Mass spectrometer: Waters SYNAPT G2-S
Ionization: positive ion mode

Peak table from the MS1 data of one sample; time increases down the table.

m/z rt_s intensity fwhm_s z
597.312 832 4.9e2 2 -
459.184 832 4.7e2 9 -
604.272 833 8.2e2 6 -
578.249 833 4.9e2 11 -
487.506 833 5.2e2 25 -
832.236 834 9.5e2 13 -
715.318 834 7.0e2 3 -
574.253 834 6.8e2 9 -
474.186 834 6.7e2 7 -
804.400 834 5.3e2 5 -
617.243 834 5.1e2 5 -
200.092 834 5.0e2 18 -
303.088 834 4.6e2 3 -
604.290 834 8.0e2 3 -
556.255 834 6.5e2 3 -
753.382 835 8.6e2 4 -
374.143 835 6.1e2 3 -
717.368 835 5.9e2 15 -
586.249 835 5.8e2 7 -
887.428 835 5.5e2 15 -
309.008 835 4.6e2 16 -
361.141 836 6.4e2 10 -
455.145 836 5.4e2 15 -
544.171 836 8.2e2 8 -
454.157 836 5.9e2 16 -
551.254 837 7.4e2 29 -
790.371 837 6.2e2 5 -
457.160 837 5.4e2 4 -
761.217 837 5.0e2 21 -
758.327 837 4.9e2 5 -
686.244 837 7.3e2 19 -
503.212 837 7.2e2 13 -
405.167 837 6.1e2 20 -
608.299 837 5.4e2 5 -
252.123 837 5.3e2 21 -
690.336 838 6.5e2 3 -
596.235 838 5.0e2 2 -
633.293 838 5.0e2 3 -
668.351 838 4.6e2 4 -
577.267 838 9.5e2 2 -
